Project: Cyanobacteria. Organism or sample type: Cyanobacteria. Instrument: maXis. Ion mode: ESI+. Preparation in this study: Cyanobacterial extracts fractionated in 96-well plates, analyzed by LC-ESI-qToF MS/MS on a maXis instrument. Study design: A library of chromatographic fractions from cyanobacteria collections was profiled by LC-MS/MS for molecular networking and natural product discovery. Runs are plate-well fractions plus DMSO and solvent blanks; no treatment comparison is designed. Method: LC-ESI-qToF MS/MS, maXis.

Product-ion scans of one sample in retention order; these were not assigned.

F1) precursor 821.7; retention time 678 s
82.3 : 9.0
97.8 : 7.0
157.1 : 13.8
161.1 : 11.2
163.1 : 6.8
164.1 : 6.8
164.2 : 8.0
227.0 : 25.3
237.0 : 6.7
288.1 : 6.8
333.0 : 7.7
347.9 : 7.3
362.9 : 15.3
389.8 : 6.8
430.9 : 16.0
489.3 : 8.3
615.0 : 9.0
616.9 : 6.8
634.9 : 6.8
685.4 : 100.0
686.4 : 42.3
687.4 : 15.0
727.5 : 6.8
741.0 : 10.0
754.0 : 7.5
786.5 : 7.3
819.5 : 7.0
819.6 : 12.7

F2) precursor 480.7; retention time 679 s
131.9 : 8.3
159.0 : 8.3
199.9 : 9.1
200.9 : 7.8
227.0 : 8.0
229.2 : 8.0
253.0 : 8.9
343.1 : 8.7
345.9 : 8.0
369.2 : 7.8
374.0 : 10.7
409.1 : 9.6
412.3 : 7.8
413.3 : 13.4
431.1 : 9.6
441.1 : 11.4
477.5 : 9.4
478.5 : 24.8
478.5 : 8.5
480.5 : 100.0
481.0 : 7.8

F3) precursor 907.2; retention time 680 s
159.0 : 9.2
227.0 : 100.0
228.0 : 7.1
241.2 : 7.1
294.9 : 5.6
362.9 : 38.0
363.9 : 5.7
430.9 : 33.4
498.9 : 24.1
499.9 : 6.5
522.3 : 5.5
537.2 : 6.7
566.9 : 24.5
567.9 : 5.2
581.2 : 5.4
626.3 : 5.9
631.3 : 12.1
634.9 : 52.9
636.9 : 5.5
685.4 : 5.7
702.9 : 26.5
703.9 : 7.0
770.9 : 56.8
771.9 : 7.3
772.9 : 6.2
838.8 : 10.3
903.6 : 7.8
906.8 : 6.4

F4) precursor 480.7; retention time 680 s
112.1 : 7.4
134.1 : 9.4
159.0 : 6.8
226.9 : 15.5
242.9 : 10.2
254.3 : 9.4
256.3 : 7.6
256.3 : 8.8
257.3 : 7.6
270.3 : 7.0
345.0 : 7.0
431.9 : 7.6
467.5 : 8.4
468.4 : 8.8
475.3 : 8.0
477.3 : 8.2
478.5 : 5.0
479.2 : 9.6
480.5 : 100.0
480.7 : 7.4
481.0 : 7.0

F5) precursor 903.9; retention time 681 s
133.3 : 4.3
159.0 : 15.8
160.0 : 5.2
226.9 : 100.0
228.0 : 6.7
243.2 : 4.5
248.8 : 4.5
283.3 : 4.5
294.9 : 8.7
298.9 : 4.9
362.9 : 26.7
430.9 : 17.2
431.9 : 5.0
498.9 : 9.5
537.2 : 6.0
538.2 : 4.7
566.9 : 9.9
572.8 : 4.4
606.3 : 5.4
607.3 : 5.3
634.9 : 30.2
702.9 : 22.5
757.4 : 4.4
770.9 : 13.2
829.0 : 4.7
838.8 : 13.1
903.6 : 11.5
903.6 : 7.0

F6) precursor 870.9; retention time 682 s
152.4 : 9.7
159.0 : 15.1
226.6 : 9.3
227.0 : 100.0
294.9 : 26.4
362.9 : 48.9
363.9 : 9.3
430.9 : 26.6
498.9 : 9.9
531.2 : 12.8
561.1 : 10.1
565.4 : 10.5
566.9 : 24.5
568.9 : 16.3
591.3 : 10.7
596.1 : 9.9
651.8 : 9.5
701.6 : 9.3
702.9 : 15.1
769.6 : 10.1
771.9 : 9.3
799.7 : 10.7
801.7 : 9.7
854.7 : 9.1
867.7 : 20.0
868.6 : 12.6
870.6 : 10.1
871.2 : 9.9

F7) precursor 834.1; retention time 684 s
91.4 : 8.2
135.1 : 7.2
159.0 : 11.6
168.1 : 7.2
171.1 : 6.8
172.1 : 7.4
173.1 : 7.5
175.1 : 8.1
216.9 : 7.1
220.3 : 6.9
227.0 : 100.0
294.9 : 10.0
359.2 : 6.3
362.9 : 59.7
430.9 : 35.5
431.0 : 6.8
498.9 : 13.5
566.9 : 30.3
567.9 : 8.7
631.5 : 6.3
634.9 : 8.2
695.1 : 6.3
695.8 : 8.2
702.9 : 33.6
703.9 : 6.8
770.8 : 43.8
772.8 : 8.7
831.6 : 8.0

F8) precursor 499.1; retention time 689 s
159.0 : 12.6
227.0 : 100.0
294.9 : 3.1
362.9 : 12.6
430.9 : 3.0
495.6 : 6.9
495.8 : 3.5
496.6 : 4.8

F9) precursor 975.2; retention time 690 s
92.1 : 6.1
138.6 : 7.8
159.0 : 9.9
226.9 : 100.0
228.0 : 9.8
229.0 : 6.0
229.5 : 8.8
294.9 : 19.2
296.9 : 6.0
319.1 : 7.2
362.9 : 45.8
363.9 : 9.1
430.9 : 43.8
438.2 : 6.3
494.6 : 6.1
498.9 : 15.8
566.9 : 11.0
631.6 : 6.0
634.9 : 8.8
702.9 : 47.5
703.9 : 7.3
770.8 : 12.8
771.9 : 8.4
809.4 : 6.8
838.8 : 31.6
840.8 : 9.1
906.8 : 14.1
974.8 : 6.8

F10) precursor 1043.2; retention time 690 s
227.0 : 100.0
228.0 : 10.5
239.1 : 7.4
294.9 : 16.9
362.9 : 41.2
363.9 : 8.7
380.2 : 6.9
381.2 : 8.1
430.9 : 7.2
430.9 : 26.6
453.9 : 8.7
498.9 : 13.4
522.6 : 11.1
531.5 : 7.1
566.9 : 17.6
634.9 : 12.7
648.2 : 7.9
702.9 : 8.5
770.9 : 24.2
771.9 : 7.6
778.8 : 8.7
838.8 : 18.0
906.8 : 38.8
914.1 : 6.9
927.8 : 7.2
928.8 : 7.9
974.8 : 10.0
1008.8 : 7.1

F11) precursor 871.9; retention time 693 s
159.0 : 32.2
226.9 : 100.0
228.0 : 16.4
228.5 : 10.4
294.9 : 11.2
362.9 : 48.0
430.9 : 27.2
432.9 : 12.6
437.0 : 10.2
498.9 : 14.4
499.9 : 13.2
515.9 : 9.2
531.2 : 9.2
533.3 : 26.2
534.3 : 10.4
561.2 : 9.2
566.9 : 31.8
591.3 : 13.6
592.3 : 28.6
593.3 : 72.8
594.3 : 18.8
770.8 : 15.2
831.3 : 9.4
869.6 : 10.6
869.7 : 11.6
871.6 : 70.2
871.7 : 9.8
871.8 : 9.0

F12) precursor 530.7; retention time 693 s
159.0 : 6.9
161.0 : 8.8
174.1 : 8.1
227.0 : 100.0
249.1 : 6.5
271.0 : 8.6
275.1 : 7.7
282.3 : 6.9
288.1 : 7.1
294.9 : 7.4
327.1 : 6.9
362.9 : 10.5
379.9 : 7.2
397.0 : 6.9
398.1 : 7.9
430.1 : 6.7
430.9 : 18.9
440.3 : 9.3
461.1 : 6.7
465.2 : 6.7
466.3 : 9.6
471.2 : 9.1
482.5 : 6.7
488.5 : 6.9
499.9 : 7.9
528.6 : 14.5
530.4 : 10.5
530.5 : 31.3

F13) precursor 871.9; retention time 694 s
144.1 : 8.5
159.0 : 30.7
227.0 : 56.3
266.0 : 8.9
271.2 : 9.2
291.2 : 8.9
352.3 : 8.0
362.9 : 19.9
419.0 : 10.5
430.9 : 32.7
498.9 : 12.4
525.3 : 8.5
533.2 : 36.2
534.3 : 20.4
566.9 : 11.9
591.3 : 19.5
592.3 : 30.0
593.3 : 90.2
594.3 : 37.8
702.9 : 11.2
731.7 : 8.0
830.3 : 13.1
867.6 : 9.2
868.6 : 11.7
869.5 : 8.2
869.6 : 25.2
869.7 : 14.2
871.6 : 100.0

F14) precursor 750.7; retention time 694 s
159.0 : 4.6
226.9 : 11.4
315.2 : 4.5
362.9 : 5.4
371.2 : 5.1
425.1 : 5.7
430.9 : 6.1
457.3 : 4.6
546.2 : 5.0
549.9 : 4.7
566.9 : 4.6
685.4 : 6.4
686.4 : 7.1
693.1 : 5.0
693.3 : 16.6
695.3 : 5.3
709.4 : 100.0
709.5 : 5.7
709.8 : 4.6
710.3 : 4.8
710.4 : 46.3
711.4 : 53.1
712.4 : 27.0
713.4 : 5.8
746.8 : 8.0
747.9 : 7.7
748.8 : 5.5
750.4 : 6.0

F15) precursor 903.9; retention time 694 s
160.0 : 7.9
161.0 : 8.2
209.1 : 9.1
227.0 : 100.0
228.0 : 16.2
243.2 : 7.5
294.9 : 19.6
353.1 : 8.4
362.9 : 94.8
430.9 : 63.6
498.9 : 17.5
520.2 : 12.3
566.9 : 14.1
621.9 : 8.4
625.3 : 7.7
626.3 : 8.0
631.3 : 11.2
634.9 : 35.2
635.9 : 10.0
636.9 : 8.2
702.9 : 28.4
770.8 : 80.7
804.8 : 9.6
824.8 : 9.5
838.8 : 23.8
839.9 : 9.3
872.8 : 12.3
903.6 : 16.6

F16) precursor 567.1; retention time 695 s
91.0 : 6.8
117.2 : 4.9
121.6 : 5.2
144.9 : 6.0
156.6 : 5.2
159.0 : 36.5
160.0 : 4.5
173.5 : 4.8
177.3 : 4.6
226.9 : 100.0
229.0 : 5.1
282.3 : 5.4
282.3 : 4.9
294.9 : 13.4
310.3 : 6.9
362.9 : 71.5
363.9 : 8.5
364.9 : 5.7
430.9 : 35.2
431.9 : 10.0
492.8 : 5.0
498.9 : 6.1
522.6 : 9.1
564.3 : 5.1
565.4 : 5.0
565.5 : 4.6
565.6 : 6.6
566.9 : 6.1

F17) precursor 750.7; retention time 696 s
159.0 : 6.0
219.2 : 5.4
227.0 : 15.4
272.0 : 4.5
294.9 : 9.3
320.9 : 4.7
343.1 : 5.4
347.1 : 4.5
362.9 : 4.7
411.1 : 5.1
465.2 : 5.1
489.4 : 4.7
549.1 : 5.7
556.8 : 5.4
652.5 : 6.3
654.3 : 5.0
686.5 : 6.1
693.4 : 9.1
694.4 : 4.5
696.4 : 4.8
709.4 : 100.0
709.6 : 5.8
709.8 : 5.6
710.4 : 47.0
711.4 : 59.9
712.4 : 18.7
713.4 : 9.4
748.7 : 4.5

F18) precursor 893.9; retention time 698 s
159.0 : 13.3
216.2 : 10.8
227.0 : 33.5
235.1 : 11.6
243.9 : 10.3
354.9 : 11.8
362.9 : 9.0
430.9 : 14.8
465.2 : 8.6
535.2 : 8.6
538.2 : 9.7
539.2 : 100.0
540.2 : 44.3
541.2 : 9.7
542.3 : 11.6
559.2 : 10.3
583.2 : 9.9
611.3 : 10.1
614.2 : 14.8
616.3 : 9.0
624.8 : 9.2
685.5 : 9.5
692.8 : 10.8
726.4 : 9.7
739.4 : 11.0
741.3 : 10.1
825.7 : 10.3
893.6 : 26.9

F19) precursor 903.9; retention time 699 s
72.1 : 8.8
147.1 : 7.8
159.0 : 16.0
179.8 : 9.8
227.0 : 100.0
285.1 : 7.3
359.9 : 7.3
362.9 : 81.9
363.9 : 13.2
430.9 : 49.6
489.9 : 9.0
498.9 : 14.1
556.9 : 7.3
561.1 : 9.1
566.9 : 14.6
623.3 : 9.0
634.9 : 49.1
702.9 : 25.3
736.7 : 10.4
770.9 : 68.1
771.9 : 24.8
838.8 : 14.1
873.4 : 7.1
901.6 : 8.2
901.7 : 7.6
902.1 : 8.5
903.6 : 22.8
903.9 : 8.2

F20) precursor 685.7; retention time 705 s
91.0 : 2.9
159.0 : 2.8
176.9 : 2.8
214.2 : 3.1
226.9 : 9.3
273.7 : 2.2
302.2 : 2.1
306.9 : 2.4
320.9 : 2.3
362.9 : 4.2
405.9 : 2.3
420.8 : 2.5
430.9 : 5.7
430.9 : 2.1
498.9 : 2.6
527.5 : 2.3
533.1 : 2.2
548.8 : 2.3
604.2 : 2.5
613.8 : 2.4
617.5 : 2.2
649.3 : 2.3
663.5 : 2.4
669.2 : 2.2
683.0 : 2.7
683.4 : 4.8
685.4 : 100.0
685.6 : 3.4

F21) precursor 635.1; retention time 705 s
62.1 : 8.1
72.4 : 8.6
90.7 : 9.6
91.3 : 7.2
132.1 : 9.6
142.3 : 9.1
159.0 : 76.0
185.9 : 7.0
215.1 : 8.1
227.0 : 88.6
228.0 : 16.6
229.0 : 7.5
263.1 : 7.7
294.9 : 18.7
296.0 : 8.2
362.4 : 10.5
362.9 : 100.0
363.9 : 10.2
364.0 : 8.2
364.9 : 8.4
430.9 : 82.0
431.9 : 11.9
469.9 : 9.3
498.9 : 11.9
510.3 : 7.5
567.9 : 8.2
633.1 : 7.7
633.4 : 16.5

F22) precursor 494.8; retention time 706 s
91.0 : 5.7
159.0 : 14.2
176.0 : 6.4
201.0 : 5.3
201.7 : 5.3
227.0 : 100.0
255.3 : 6.7
256.3 : 5.3
294.9 : 9.2
300.0 : 6.1
310.8 : 6.6
362.9 : 16.4
386.0 : 5.9
425.9 : 5.3
430.9 : 9.2
437.2 : 5.4
439.6 : 7.8
453.4 : 5.1
455.3 : 5.4
459.3 : 6.7
478.6 : 7.0
492.5 : 11.1
492.8 : 5.7
494.4 : 5.4
494.6 : 99.6

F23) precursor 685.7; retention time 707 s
141.0 : 1.8
159.0 : 3.6
176.0 : 2.1
226.9 : 5.4
230.9 : 1.8
294.9 : 2.0
346.2 : 2.1
349.2 : 1.8
381.3 : 1.8
422.0 : 1.9
430.9 : 3.0
465.9 : 1.6
481.1 : 2.2
489.3 : 1.6
499.2 : 2.1
502.4 : 2.4
523.1 : 2.5
524.0 : 2.1
559.9 : 1.7
566.9 : 1.9
608.9 : 1.9
609.4 : 1.8
644.3 : 1.7
673.9 : 1.7
683.4 : 2.2
683.6 : 2.1
685.4 : 2.1
685.4 : 100.0

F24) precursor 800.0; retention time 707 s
136.1 : 8.4
148.2 : 8.0
159.0 : 12.2
187.0 : 10.5
201.4 : 12.2
225.5 : 8.0
227.0 : 100.0
237.2 : 8.4
283.1 : 8.0
293.0 : 7.8
294.9 : 11.6
338.4 : 12.8
362.9 : 34.1
427.8 : 8.0
430.9 : 37.3
432.2 : 8.6
456.8 : 9.0
493.1 : 8.0
498.9 : 9.3
521.5 : 11.0
546.2 : 9.1
566.9 : 8.8
581.3 : 8.4
664.2 : 10.3
736.5 : 8.8
770.8 : 14.5
797.7 : 9.1
799.7 : 55.4

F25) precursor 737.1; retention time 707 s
159.0 : 11.9
162.0 : 7.7
212.6 : 11.6
226.9 : 100.0
258.9 : 7.5
294.9 : 11.9
302.5 : 8.9
362.9 : 28.5
430.9 : 39.7
431.9 : 11.9
437.2 : 8.4
440.9 : 7.2
441.3 : 7.0
462.7 : 8.4
492.5 : 7.5
493.1 : 7.0
498.9 : 10.3
499.9 : 8.4
533.0 : 9.8
566.9 : 13.3
635.9 : 7.4
666.2 : 7.0
669.6 : 9.3
702.9 : 13.3
717.9 : 8.6
733.5 : 9.1
735.0 : 7.4
735.5 : 17.2

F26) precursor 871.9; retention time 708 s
159.0 : 1.9
227.0 : 6.9
362.9 : 2.5
430.9 : 3.8
459.2 : 1.5
520.2 : 1.3
533.3 : 21.5
534.3 : 7.3
566.9 : 2.3
592.3 : 24.9
593.3 : 41.1
594.3 : 18.8
595.3 : 4.6
869.6 : 1.3
869.7 : 1.8
871.6 : 100.0

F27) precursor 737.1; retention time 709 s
122.1 : 11.1
159.0 : 22.4
226.9 : 100.0
228.0 : 13.4
251.2 : 7.2
294.9 : 13.1
301.2 : 7.2
311.3 : 7.0
330.1 : 9.1
362.8 : 7.2
362.9 : 37.6
366.9 : 7.3
382.0 : 7.2
399.2 : 7.9
430.9 : 45.6
434.9 : 9.5
437.2 : 8.8
498.9 : 33.4
566.9 : 7.3
567.9 : 8.9
624.8 : 8.1
634.9 : 20.8
673.9 : 7.2
700.0 : 8.2
702.9 : 11.1
735.4 : 8.9
735.5 : 13.2
735.5 : 16.6

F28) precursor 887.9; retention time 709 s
159.0 : 26.6
227.0 : 38.0
227.0 : 6.7
228.0 : 6.5
283.3 : 6.7
317.6 : 6.2
362.9 : 13.6
430.9 : 11.3
453.2 : 6.5
539.2 : 100.0
540.2 : 19.1
542.2 : 5.8
549.2 : 7.4
556.9 : 5.9
570.3 : 7.1
579.6 : 7.1
591.3 : 19.7
592.3 : 11.3
608.3 : 8.1
609.3 : 12.3
610.3 : 11.6
615.3 : 6.8
813.6 : 5.9
827.9 : 6.4
869.6 : 6.2
885.7 : 11.2
887.6 : 24.9
887.7 : 8.4

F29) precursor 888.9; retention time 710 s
226.9 : 14.4
230.9 : 3.1
247.1 : 3.9
330.0 : 3.3
370.2 : 3.2
430.9 : 4.6
449.2 : 3.5
516.8 : 3.7
519.2 : 4.3
522.2 : 3.5
538.2 : 6.4
539.2 : 100.0
540.2 : 24.3
541.2 : 6.8
541.2 : 3.9
549.2 : 3.0
554.2 : 4.0
560.2 : 3.2
591.3 : 5.0
609.3 : 11.2
615.3 : 5.9
617.9 : 3.4
634.9 : 3.2
758.0 : 3.8
888.6 : 8.6

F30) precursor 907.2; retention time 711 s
91.0 : 5.4
114.3 : 5.4
159.0 : 27.3
227.0 : 100.0
228.0 : 8.1
294.9 : 22.8
362.9 : 35.5
430.9 : 37.9
498.9 : 24.5
499.9 : 10.0
500.9 : 6.7
520.2 : 5.9
566.9 : 29.4
634.9 : 56.1
635.9 : 8.6
636.9 : 9.5
702.9 : 51.5
703.9 : 10.2
704.9 : 5.8
737.9 : 6.1
770.9 : 38.2
771.9 : 17.2
838.8 : 23.1
872.8 : 5.9
903.6 : 9.6
903.7 : 6.2
904.6 : 6.8
905.6 : 12.3

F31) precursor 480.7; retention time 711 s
88.1 : 6.5
159.0 : 6.4
162.9 : 6.5
176.0 : 7.8
226.9 : 9.0
270.1 : 7.2
274.3 : 6.4
301.9 : 6.4
303.4 : 7.5
413.2 : 6.2
420.0 : 5.9
425.4 : 5.9
435.4 : 6.2
441.0 : 6.2
446.3 : 7.0
478.5 : 9.3
479.0 : 6.5
480.4 : 7.5
480.5 : 100.0

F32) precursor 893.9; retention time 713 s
226.9 : 8.9
362.9 : 4.0
539.2 : 100.0
540.2 : 36.9
541.2 : 15.1
615.3 : 6.0
616.3 : 3.5
893.6 : 91.1

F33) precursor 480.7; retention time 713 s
53.4 : 5.4
159.0 : 7.2
227.0 : 6.9
241.3 : 5.7
242.3 : 5.1
254.3 : 5.1
256.3 : 5.4
329.6 : 7.0
354.4 : 7.5
411.1 : 4.8
412.3 : 7.5
447.1 : 5.3
463.9 : 7.0
478.3 : 6.0
480.6 : 100.0

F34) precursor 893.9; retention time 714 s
226.9 : 4.3
538.2 : 4.5
539.2 : 100.0
540.2 : 35.1
541.2 : 8.1
583.2 : 3.5
615.3 : 6.7
893.6 : 42.4

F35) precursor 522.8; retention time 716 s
127.2 : 1.7
166.7 : 1.7
189.6 : 1.6
207.1 : 1.5
216.9 : 1.7
227.0 : 2.3
230.2 : 1.4
232.1 : 1.4
242.7 : 1.3
270.3 : 4.8
271.3 : 1.8
272.3 : 1.5
282.3 : 1.6
282.4 : 1.5
321.0 : 1.5
333.3 : 1.4
362.9 : 2.4
386.2 : 1.4
387.0 : 1.2
388.0 : 1.7
485.9 : 2.0
514.5 : 1.6
516.6 : 1.5
520.5 : 2.5
521.2 : 1.5
522.5 : 1.8
522.6 : 100.0
522.7 : 2.4

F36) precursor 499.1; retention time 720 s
94.8 : 3.1
98.0 : 3.8
159.0 : 20.1
167.0 : 3.1
191.0 : 3.3
226.9 : 100.0
228.0 : 5.5
294.9 : 4.0
304.1 : 3.4
362.9 : 26.3
363.9 : 3.8
371.2 : 3.3
430.9 : 7.0
469.4 : 3.2
495.6 : 5.1
496.3 : 3.4
496.6 : 7.1
496.8 : 3.3
497.3 : 3.7

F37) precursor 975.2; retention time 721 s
45.8 : 6.2
86.0 : 6.1
159.0 : 11.3
164.9 : 6.1
201.0 : 5.5
226.9 : 100.0
245.1 : 6.4
268.3 : 5.8
291.9 : 5.7
294.9 : 6.7
295.9 : 6.2
362.9 : 44.6
365.0 : 5.8
430.9 : 27.2
498.9 : 10.6
566.9 : 11.7
634.9 : 12.0
702.9 : 23.8
703.9 : 10.0
704.8 : 6.9
770.9 : 14.2
771.8 : 6.8
804.8 : 5.9
838.8 : 7.6
872.8 : 5.7
893.6 : 8.4
906.9 : 10.4
942.2 : 6.8

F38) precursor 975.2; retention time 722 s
159.0 : 13.5
186.2 : 6.3
212.4 : 6.3
226.9 : 100.0
228.0 : 10.8
294.9 : 11.0
299.0 : 5.8
362.9 : 33.9
378.9 : 6.1
430.9 : 29.7
431.9 : 9.2
498.9 : 8.7
540.3 : 6.5
566.9 : 18.7
575.4 : 5.4
634.9 : 7.9
635.9 : 7.6
694.2 : 7.0
702.9 : 18.6
703.3 : 5.8
704.2 : 5.8
759.5 : 7.7
770.9 : 26.6
804.8 : 6.1
838.8 : 14.5
872.8 : 6.3
906.8 : 8.5
908.8 : 5.7

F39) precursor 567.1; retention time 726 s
69.2 : 6.2
76.2 : 4.9
84.8 : 5.6
89.9 : 5.3
115.0 : 6.6
124.6 : 5.5
125.0 : 5.1
145.0 : 7.9
159.0 : 53.2
160.0 : 5.1
227.0 : 67.7
228.0 : 5.9
229.0 : 5.9
294.9 : 28.6
331.8 : 5.8
359.3 : 4.7
362.8 : 5.3
362.9 : 100.0
363.9 : 9.9
364.9 : 6.0
430.9 : 37.3
431.9 : 11.6
437.2 : 4.9
511.6 : 5.2
529.3 : 4.9
532.4 : 7.2
564.6 : 6.7
565.6 : 6.0

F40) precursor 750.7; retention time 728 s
159.0 : 12.5
227.0 : 15.1
244.2 : 8.8
244.9 : 6.4
294.9 : 7.1
341.1 : 7.0
391.1 : 7.6
430.9 : 12.4
466.5 : 8.3
498.9 : 7.5
515.9 : 9.7
583.1 : 10.8
585.3 : 7.0
624.9 : 7.0
685.4 : 9.5
686.5 : 7.8
693.3 : 8.8
695.4 : 8.3
702.5 : 7.5
709.3 : 8.1
709.4 : 100.0
710.4 : 43.0
711.4 : 36.8
712.4 : 17.5
713.4 : 12.9
746.6 : 7.3
748.4 : 7.0
750.4 : 7.1

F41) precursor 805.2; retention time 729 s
65.0 : 8.5
119.1 : 9.0
125.8 : 9.9
146.1 : 43.6
159.0 : 19.6
174.9 : 9.3
194.8 : 10.9
221.4 : 8.3
226.9 : 100.0
228.0 : 8.0
247.1 : 7.6
271.0 : 8.1
276.1 : 10.3
362.9 : 27.0
363.9 : 10.4
430.9 : 48.9
431.9 : 8.5
464.9 : 10.1
498.9 : 23.9
564.9 : 8.5
566.9 : 8.6
634.9 : 8.8
640.9 : 7.8
650.3 : 9.6
673.9 : 8.0
702.9 : 9.1
770.8 : 15.4
801.3 : 10.6

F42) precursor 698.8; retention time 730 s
96.0 : 5.8
159.0 : 21.6
227.0 : 100.0
228.0 : 9.7
235.1 : 5.4
242.9 : 5.5
261.0 : 6.2
289.9 : 8.8
294.9 : 5.7
294.9 : 12.4
336.9 : 5.5
354.9 : 5.6
362.9 : 22.2
427.0 : 5.2
430.9 : 48.3
498.9 : 22.2
554.1 : 5.4
566.6 : 5.2
566.9 : 33.1
567.9 : 7.5
586.8 : 6.2
634.9 : 13.1
635.9 : 8.0
694.8 : 5.2
696.4 : 6.2
696.6 : 5.8
698.5 : 11.0
699.0 : 13.2

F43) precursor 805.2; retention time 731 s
82.0 : 10.0
82.3 : 6.6
146.1 : 22.2
159.0 : 14.0
161.6 : 6.8
190.1 : 8.0
226.9 : 100.0
228.0 : 15.0
362.9 : 32.4
379.9 : 7.2
430.9 : 33.5
432.9 : 8.3
438.9 : 8.1
476.4 : 7.6
498.9 : 10.2
522.6 : 7.8
523.6 : 7.6
531.2 : 7.8
558.9 : 7.8
566.9 : 9.9
634.9 : 13.5
670.3 : 8.1
672.9 : 7.2
763.8 : 8.3
769.8 : 6.8
772.5 : 8.1
801.7 : 9.5
803.6 : 7.4

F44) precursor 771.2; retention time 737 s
63.5 : 4.3
107.1 : 4.4
123.0 : 5.1
159.0 : 22.2
159.0 : 4.4
160.0 : 4.3
178.5 : 4.9
215.9 : 4.7
226.9 : 100.0
228.0 : 12.7
232.9 : 4.5
263.1 : 4.0
294.9 : 4.7
339.4 : 4.7
362.9 : 41.6
364.9 : 6.9
365.7 : 4.1
430.9 : 36.6
431.9 : 4.3
460.4 : 4.1
498.9 : 43.2
566.9 : 33.8
634.9 : 25.9
636.9 : 4.6
656.5 : 4.3
702.9 : 6.5
767.5 : 5.0
768.4 : 4.0

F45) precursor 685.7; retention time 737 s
67.3 : 7.4
89.4 : 8.9
159.0 : 5.0
190.1 : 7.8
200.9 : 8.7
216.9 : 7.4
226.9 : 23.8
236.1 : 8.5
242.9 : 11.2
265.2 : 8.3
352.0 : 10.1
362.9 : 7.8
430.9 : 11.6
439.2 : 8.5
488.3 : 8.7
498.9 : 7.2
615.5 : 7.2
621.4 : 8.7
683.4 : 5.4
683.6 : 11.4
685.4 : 100.0
685.6 : 11.2
685.6 : 9.9

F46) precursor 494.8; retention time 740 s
90.7 : 5.3
91.0 : 4.5
112.8 : 4.3
153.1 : 4.3
159.0 : 22.3
172.1 : 4.3
188.1 : 4.6
221.9 : 4.2
223.0 : 6.9
226.9 : 59.1
235.5 : 4.2
270.3 : 4.8
289.9 : 6.4
294.9 : 4.8
343.8 : 4.2
357.1 : 4.5
362.9 : 8.5
367.4 : 5.4
402.8 : 4.8
430.9 : 5.8
447.9 : 4.5
472.8 : 6.2
473.8 : 5.3
492.5 : 6.8
494.6 : 100.0

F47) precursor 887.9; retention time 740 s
227.0 : 7.2
430.9 : 3.7
538.2 : 4.2
539.2 : 100.0
540.2 : 10.0
549.2 : 3.1
608.3 : 4.6
610.3 : 7.5
615.3 : 3.7
887.6 : 6.9

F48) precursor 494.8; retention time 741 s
91.0 : 2.9
146.1 : 4.6
159.0 : 6.5
176.1 : 3.1
227.0 : 53.9
228.0 : 3.3
242.3 : 2.9
243.3 : 3.4
245.5 : 3.6
269.3 : 3.2
270.3 : 4.1
282.1 : 3.1
295.0 : 3.4
305.2 : 3.8
313.2 : 2.9
318.6 : 2.9
357.2 : 3.0
362.9 : 10.7
373.9 : 3.0
379.9 : 3.4
389.5 : 2.9
409.1 : 3.3
409.9 : 3.8
447.8 : 3.0
464.8 : 3.7
492.5 : 7.6
492.8 : 3.2
494.6 : 100.0

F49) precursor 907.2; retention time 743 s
58.7 : 5.8
116.4 : 5.8
118.7 : 6.1
158.5 : 5.7
159.0 : 22.3
227.0 : 100.0
228.0 : 7.0
229.0 : 9.9
294.9 : 10.6
362.9 : 28.2
363.9 : 10.5
430.9 : 36.0
498.9 : 21.3
555.2 : 7.5
566.9 : 19.9
581.2 : 5.8
582.2 : 6.0
631.3 : 6.5
634.9 : 39.0
635.9 : 7.9
702.9 : 36.2
770.9 : 24.7
772.8 : 5.8
838.7 : 5.6
838.8 : 6.0
904.6 : 6.3
904.8 : 7.0
906.8 : 7.3

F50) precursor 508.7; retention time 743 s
46.4 : 3.0
144.1 : 3.5
159.0 : 3.9
215.7 : 2.9
221.4 : 3.3
227.0 : 7.5
238.2 : 3.9
241.3 : 3.8
242.3 : 3.9
256.3 : 6.5
257.3 : 4.3
271.5 : 3.2
282.3 : 3.2
284.3 : 6.1
285.2 : 3.1
285.3 : 3.1
363.9 : 3.3
371.2 : 4.9
372.2 : 3.8
379.2 : 4.6
438.3 : 3.0
439.2 : 5.4
505.2 : 3.2
505.5 : 3.7
506.3 : 2.9
506.5 : 3.4
508.4 : 3.3
508.5 : 100.0

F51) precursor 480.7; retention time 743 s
98.1 : 5.5
130.0 : 4.9
214.0 : 4.4
227.0 : 6.7
228.3 : 15.8
242.3 : 4.8
256.3 : 7.2
284.3 : 5.0
291.5 : 4.2
313.3 : 6.2
340.4 : 4.8
344.0 : 4.3
382.4 : 4.8
411.3 : 4.3
413.3 : 5.5
432.4 : 4.3
457.6 : 5.1
464.5 : 4.9
476.9 : 4.2
478.1 : 4.8
478.4 : 5.6
478.6 : 5.1
480.4 : 4.3
480.5 : 91.3
480.5 : 100.0
